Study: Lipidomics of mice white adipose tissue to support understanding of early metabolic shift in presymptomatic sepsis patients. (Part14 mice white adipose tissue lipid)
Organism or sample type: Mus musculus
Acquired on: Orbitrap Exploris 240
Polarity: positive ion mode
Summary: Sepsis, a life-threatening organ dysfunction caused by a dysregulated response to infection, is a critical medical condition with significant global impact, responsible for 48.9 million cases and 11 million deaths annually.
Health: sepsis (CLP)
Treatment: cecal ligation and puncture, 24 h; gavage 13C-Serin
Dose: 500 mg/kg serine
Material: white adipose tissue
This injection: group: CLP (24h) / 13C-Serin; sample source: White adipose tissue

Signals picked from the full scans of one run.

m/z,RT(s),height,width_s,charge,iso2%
1333.224,858,4.1e5,14,-,-
371.241,858,3.9e5,14,-,-
1447.379,858,3.0e5,7,-,-
1142.385,859,3.4e6,3,1,-
1156.391,859,2.9e6,4,1,84
1112.339,859,1.9e6,4,1,-
1155.382,859,1.5e6,4,-,-
778.590,859,1.2e6,8,1,-
1100.323,859,7.9e5,4,1,-
355.070,859,7.4e5,4,-,-
1084.305,859,7.3e5,4,1,71
359.029,859,6.9e5,3,-,-
1123.240,859,6.0e5,7,-,-
1099.326,859,5.6e5,5,-,-
1447.256,859,5.0e5,6,1,-
1158.290,859,4.2e5,10,-,-
1288.272,859,3.7e5,7,-,-
1252.334,859,3.5e5,4,-,-
1147.267,859,3.1e5,7,-,-
1268.102,860,2.3e6,3,1,50
605.550,860,2.2e6,5,1,12
1115.515,860,1.1e6,3,1,-
716.640,860,1.1e6,4,1,-
1038.269,860,6.4e5,3,1,-
1037.270,860,6.1e5,3,-,-
1141.366,860,5.9e5,3,-,-
623.561,860,5.3e5,5,1,-
463.131,860,5.0e5,10,-,-
639.659,860,3.6e5,7,-,-
1482.240,860,3.6e5,6,-,-
926.269,860,3.0e5,5,-,-
344.228,860,2.8e5,8,-,-
721.596,860,1.9e6,4,1,-
1294.113,860,1.8e6,3,1,42
708.650,860,1.6e6,4,1,-
694.634,860,1.6e6,3,1,23
682.635,860,1.2e6,5,1,-
649.576,860,7.2e5,3,1,-
770.629,860,5.6e5,3,-,-
339.289,860,5.2e5,4,-,-
739.547,860,4.8e5,4,1,-
367.321,860,4.3e5,3,-,-
713.529,860,3.4e5,4,-,-
549.507,860,2.7e5,25,-,-
687.533,861,3.7e6,4,1,17
1186.358,861,2.7e6,3,1,-
631.566,861,1.5e6,3,1,-
1010.324,861,9.2e5,3,1,71
950.285,861,5.9e5,3,1,71
1339.378,861,5.7e5,3,1,-
598.577,861,2.9e5,3,-,-
1280.304,862,1.2e6,3,1,-
744.592,862,6.7e5,3,1,-
1159.289,862,4.5e5,11,1,-
749.548,862,4.2e5,3,-,-
603.533,862,4.0e5,3,-,-
1372.268,862,3.0e5,10,-,-
1146.266,862,3.6e5,10,-,-
835.237,862,2.8e5,3,-,-
774.357,863,3.9e5,3,-,-
629.549,863,3.0e5,5,-,-
694.598,864,1.6e6,5,1,14
772.274,864,1.2e6,4,1,58
699.553,864,6.6e5,5,1,-
750.660,864,5.9e5,5,1,-
870.694,864,4.1e5,5,1,-
715.527,864,3.9e5,3,1,-
736.643,864,3.8e5,5,1,-
668.581,864,3.3e5,3,-,-
722.629,864,3.1e5,5,1,-
721.718,864,2.6e6,4,1,18
630.619,864,2.4e6,4,1,-
1478.241,864,1.1e6,27,1,57
686.585,864,6.6e5,4,1,23
707.703,864,4.8e5,4,1,-
892.244,865,1.5e6,4,-,-
1232.273,865,5.0e5,5,1,85
1176.211,865,4.1e5,5,-,-
1282.371,865,2.8e5,4,1,-
622.614,866,2.7e6,3,1,11
697.574,866,2.5e6,4,1,-
720.614,866,1.8e6,5,1,-
893.245,866,1.4e6,3,1,47
713.548,866,1.0e6,4,1,-
604.603,866,8.6e5,4,1,-
695.702,866,8.4e5,4,-,-
725.570,866,7.6e5,4,1,-
776.677,866,7.3e5,5,1,-
1177.210,866,5.7e5,5,1,-
741.543,866,5.6e5,5,-,-
762.661,866,4.9e5,3,1,-
734.666,866,4.4e5,3,-,-
1308.399,866,3.4e5,6,1,-
720.650,866,3.3e5,4,-,-
748.645,866,2.9e5,3,-,-
671.559,866,3.7e6,4,1,-
687.533,866,1.6e6,3,1,-
644.596,866,1.4e6,4,1,18
812.697,866,6.8e5,4,1,-
705.723,866,4.8e5,4,-,-
834.680,866,4.7e5,3,-,-
657.584,866,3.5e5,7,-,-
1206.293,867,3.8e6,5,1,-
906.260,867,2.2e6,3,1,69
1263.356,867,2.1e6,3,1,79
1262.355,867,1.6e6,5,-,-
606.618,867,7.1e5,5,1,-
1472.339,867,6.1e5,27,-,-
818.719,867,4.9e5,6,-,-
679.708,867,3.4e5,4,-,-
1395.398,867,1.6e6,4,-,-
1354.253,867,5.0e5,14,-,-
1307.401,867,4.9e5,6,-,-
225.043,867,4.8e5,4,-,-
1295.288,867,4.0e5,7,1,-
703.214,867,3.4e5,111,-,-
1236.323,867,3.3e5,3,-,-
596.223,867,3.2e5,22,-,-
629.196,867,3.1e5,67,-,-
760.463,867,3.1e5,18,-,-
1356.249,867,3.0e5,6,-,-
476.306,867,2.9e5,7,-,-
1369.165,868,3.2e6,3,1,85
1369.213,868,2.4e6,3,1,93
1368.165,868,2.3e6,3,-,-
1389.305,868,1.9e6,4,1,-
1334.345,868,1.5e6,3,1,-
1409.409,868,1.4e6,5,-,-
1369.102,868,1.2e6,3,2,-
1477.242,868,1.0e6,27,-,-
359.028,868,9.3e5,4,-,-
355.070,868,9.1e5,4,-,-
299.062,868,8.9e5,5,-,-
203.086,868,8.6e5,5,-,-
1372.096,868,7.3e5,3,2,-
1353.360,868,7.2e5,3,1,-
1112.342,868,6.5e5,3,1,-
285.010,868,5.2e5,4,-,-
1417.412,868,5.0e5,3,-,-
1394.400,868,4.7e5,3,-,-
1338.350,868,4.3e5,4,-,-
572.437,868,3.9e5,7,-,-
342.103,868,3.9e5,3,-,-
784.665,868,3.9e5,6,-,-
342.603,868,3.8e5,3,-,-
593.598,868,3.8e5,19,-,-
238.099,868,3.8e5,21,-,-
342.353,868,3.8e5,4,-,-
1470.460,868,3.7e5,3,-,-
342.852,868,3.5e5,3,-,-
432.280,868,3.5e5,46,-,-
1419.384,868,3.3e5,3,-,-
777.233,868,3.2e5,27,-,-
342.339,868,3.1e5,3,-,-
804.489,868,3.0e5,19,-,-
540.447,868,3.0e5,6,-,-
342.470,868,2.9e5,3,-,-
1329.315,868,2.9e5,6,-,-
630.194,868,2.7e5,29,-,-
1369.560,869,1.5e6,4,-,-
1126.391,869,9.4e5,3,1,89
1333.351,869,8.1e5,3,-,-
268.978,869,7.3e5,3,-,-
1100.214,869,5.4e5,7,1,101
1481.242,869,4.7e5,18,-,-
1421.396,869,4.3e5,3,-,-
1438.458,869,4.3e5,3,1,-
484.385,869,4.1e5,7,-,-
554.176,869,4.0e5,109,-,-
239.149,869,3.5e5,6,-,-
520.333,869,3.5e5,6,-,-
343.101,869,3.0e5,3,-,-
614.484,869,2.8e5,16,-,-
660.488,869,2.8e5,10,-,-
288.922,869,7.6e5,53,-,-
1382.398,869,4.8e5,3,1,-
295.956,869,4.6e5,8,-,-
952.286,869,4.2e5,5,-,-
950.285,869,3.3e5,4,-,-
648.630,870,2.0e6,4,-,-
670.611,870,1.2e6,4,-,-
1476.241,870,7.6e5,20,-,-
951.286,870,3.9e5,3,-,-
631.622,870,3.5e5,3,-,-
829.716,871,9.8e5,5,1,-
1192.260,871,3.4e5,14,1,-
1040.245,873,8.2e5,3,1,101
1234.364,873,4.5e5,3,1,-
1308.302,874,4.6e5,19,-,-
1358.313,875,1.4e6,17,-,-
656.582,875,1.1e6,4,1,13
963.323,875,7.3e5,3,1,52
962.323,875,6.9e5,4,-,-
661.538,875,4.4e5,5,-,-
1369.278,875,3.8e5,3,1,70
698.629,875,3.0e5,6,-,-
1413.375,875,6.9e5,17,-,-
654.603,875,6.3e5,4,1,-
659.559,875,5.2e5,5,1,-
650.644,875,4.7e5,4,1,-
1360.311,876,9.0e5,16,1,-
703.527,876,9.0e5,4,1,-
712.644,876,5.0e5,5,1,-
844.277,876,4.1e5,5,-,-
845.278,876,3.9e5,3,1,70
890.319,877,3.2e6,3,1,81
202.078,877,2.7e6,5,1,-
1230.408,877,1.9e6,4,1,92
1216.402,877,1.9e6,4,1,-
687.553,877,1.7e6,4,1,-
738.661,877,1.4e6,4,1,-
1229.399,877,9.4e5,4,-,-
724.645,877,7.8e5,4,1,-
203.086,877,5.5e5,5,-,-
1113.288,877,5.3e5,3,-,-
355.070,877,5.1e5,4,-,-
359.028,877,4.9e5,4,-,-
1215.385,877,4.3e5,4,-,-
1175.348,877,3.4e5,3,-,-
704.212,877,3.1e5,31,-,-
600.468,877,2.9e5,11,-,-
1356.323,877,1.6e6,6,1,-
1294.286,877,3.3e5,15,-,-
912.765,877,3.1e5,10,1,-
624.630,877,3.0e5,4,-,-
1262.366,878,2.8e6,5,1,83
713.569,878,2.5e6,5,1,12
764.676,878,1.8e6,5,1,14
729.543,878,1.2e6,5,1,21
750.661,878,9.6e5,5,1,-
1355.334,878,9.5e5,3,-,-
736.643,878,9.3e5,5,1,-
1354.334,878,7.0e5,5,-,-
832.279,878,5.2e5,3,1,-
1247.342,878,3.2e5,5,1,94
1260.376,879,1.1e6,4,1,-
1130.330,879,4.5e5,3,1,98
734.629,879,2.0e6,7,1,-
739.586,879,8.3e5,5,1,-
790.691,879,6.6e5,7,1,-
755.559,879,5.5e5,5,1,-
1084.345,879,4.4e5,3,1,90
776.676,879,3.4e5,7,1,-
1382.414,879,3.2e5,6,-,-
762.658,880,3.0e5,7,1,-
1443.218,881,1.5e6,4,1,-
1056.276,881,1.5e6,4,1,104
636.629,881,1.4e6,4,1,-
1463.326,881,1.1e6,3,-,-
658.611,881,9.4e5,4,1,-
760.645,881,8.0e5,5,1,-
1444.096,881,7.8e5,3,-,-
359.028,881,4.8e5,3,-,-
618.619,881,4.6e5,4,1,-
1446.094,881,4.3e5,3,-,-
709.718,881,4.2e5,4,1,-
776.232,881,3.9e5,44,-,-
1381.417,881,3.3e5,6,-,-
285.010,881,2.9e5,3,-,-
528.411,881,2.9e5,25,-,-
1484.438,882,3.1e6,4,1,-
1464.329,882,1.7e6,3,1,86
1443.641,882,1.4e6,4,1,-
1442.167,882,1.2e6,3,1,-
1446.208,882,1.0e6,4,-,-
1446.637,882,1.0e6,3,-,-
1483.426,882,8.9e5,4,-,-
1408.365,882,7.7e5,3,1,90
1412.375,882,7.1e5,14,-,-
1386.290,882,6.9e5,5,-,-
299.062,882,6.0e5,5,-,-
1469.425,882,5.9e5,4,-,-
1407.364,882,5.1e5,3,-,-
680.619,882,4.4e5,4,-,-
781.578,882,4.3e5,8,-,-
1427.383,882,4.1e5,3,1,-
1458.415,882,4.1e5,3,1,-
526.431,882,4.0e5,91,-,-
1221.346,882,3.6e5,18,-,-
616.463,882,3.1e5,34,-,-
685.574,882,3.0e5,5,-,-
620.633,882,2.7e5,4,-,-
693.724,882,2.7e5,3,-,-
1416.278,882,1.3e6,31,1,-
910.749,882,3.9e5,4,-,-
888.765,882,3.4e5,7,-,-
772.645,884,3.1e5,3,-,-
1359.311,885,1.1e6,21,-,-
1414.372,885,7.2e5,17,1,-
1200.410,885,5.3e5,3,-,-
1172.376,885,2.9e5,3,1,93
966.263,886,9.6e5,3,1,79
1201.411,886,6.6e5,3,1,66
997.310,886,5.4e5,3,1,58
996.310,886,5.0e5,4,-,-
786.660,886,4.9e5,5,1,-
1064.427,886,2.8e5,3,1,102
846.293,887,6.0e5,3,1,68
607.566,888,1.6e6,4,1,12
684.651,888,1.5e6,4,1,12
670.634,888,9.8e5,4,1,-
341.305,888,9.4e5,4,1,-
1472.335,888,6.2e5,7,1,-
625.577,888,5.2e5,4,1,-
715.543,888,4.8e5,3,1,-
698.666,888,4.0e5,4,1,-
696.613,888,3.9e5,4,1,29
1288.103,888,3.4e5,3,-,-
1308.383,888,3.3e5,3,1,-
709.527,888,2.8e5,4,1,-
893.720,888,2.8e5,18,-,-
694.635,889,1.1e6,5,1,16
668.619,890,1.2e6,6,1,-
673.575,890,1.0e6,5,1,-
722.629,890,3.9e5,7,1,-
689.549,890,3.8e5,4,1,-
1210.291,891,1.7e6,6,-,-
1369.183,892,1.8e6,3,1,86
1290.420,892,1.6e6,4,1,-
1304.426,892,1.3e6,4,1,-
1368.183,892,1.3e6,3,-,-
1425.246,892,1.1e6,3,1,95
1424.245,892,7.0e5,5,-,-
1303.420,892,6.8e5,3,-,-
1249.236,892,6.6e5,4,1,103
1264.196,892,6.2e5,3,1,-
1263.547,892,5.9e5,3,1,-
1159.183,892,5.8e5,3,1,105
1429.351,892,5.6e5,3,1,101
203.086,892,4.5e5,4,-,-
1285.324,892,4.0e5,5,1,-
1289.405,892,3.6e5,3,-,-
1308.305,892,3.1e5,5,-,-
1296.284,892,3.0e5,5,-,-
1186.306,892,3.0e5,3,1,-
1488.263,892,2.9e5,7,-,-
1458.231,892,3.0e6,10,1,-
1326.321,892,2.0e6,6,-,-
1454.330,892,4.8e5,6,-,-
355.070,892,3.5e5,6,-,-
997.309,892,3.2e5,3,-,-
1428.349,892,3.1e5,5,-,-
359.028,892,2.7e5,5,-,-
1204.345,893,2.7e5,3,1,-
1335.397,894,9.6e5,3,-,-
720.650,894,8.0e5,4,1,13
725.606,894,4.7e5,5,1,-
917.254,894,3.6e5,4,2,-
1279.333,894,2.4e6,4,1,77
1278.332,894,1.8e6,4,-,-
1334.396,894,6.9e5,3,-,-
1037.341,894,5.7e5,4,1,67
1036.341,894,5.4e5,4,-,-
684.614,894,4.8e5,15,1,-
1416.374,895,3.5e5,14,-,-
650.645,896,1.6e6,4,1,14
672.627,896,9.7e5,4,1,17
632.634,896,5.0e5,4,1,-
723.734,896,4.9e5,4,1,-
914.782,896,3.8e5,18,1,-
916.798,896,3.1e5,5,-,-
964.338,896,2.0e6,4,1,76
694.635,896,9.7e5,4,1,12
634.649,896,3.1e5,4,1,-
744.654,898,2.3e6,5,1,12
1364.279,898,1.4e6,5,1,-
738.549,898,1.2e6,23,1,18
758.670,898,2.7e6,7,1,16
732.617,898,1.2e6,6,1,16
800.716,898,6.2e5,7,1,-
753.546,898,4.5e5,7,1,33
1146.326,899,9.4e5,5,-,-
786.701,899,4.8e5,7,1,-
1398.266,900,1.4e6,16,1,-
1147.327,900,1.1e6,5,1,64
1338.302,900,2.8e5,7,1,-
710.630,900,6.6e5,4,1,20
1274.428,900,3.8e5,3,1,-
890.779,901,3.9e5,5,1,26
895.735,901,3.5e5,5,1,-
715.585,901,2.9e5,5,1,-
736.645,902,8.9e5,6,1,23
741.600,902,4.5e5,5,1,-
792.707,902,3.2e5,5,1,-
912.766,902,3.5e5,5,1,-
1455.330,903,6.0e5,18,1,103
762.661,904,8.4e5,6,1,25
953.764,904,5.1e5,4,2,-
767.617,904,4.2e5,6,1,-
620.707,904,3.9e5,4,1,-
1041.283,904,5.8e5,4,1,55
1040.282,904,5.0e5,4,-,-
1296.351,905,4.5e5,12,1,103
1337.201,905,3.7e5,3,1,70
804.741,905,3.5e5,3,2,-
1377.442,905,3.3e5,4,-,-
1338.239,905,3.3e5,3,-,-
355.070,905,2.8e5,5,-,-
1364.436,906,9.2e5,3,1,-
1378.446,906,8.2e5,4,1,-
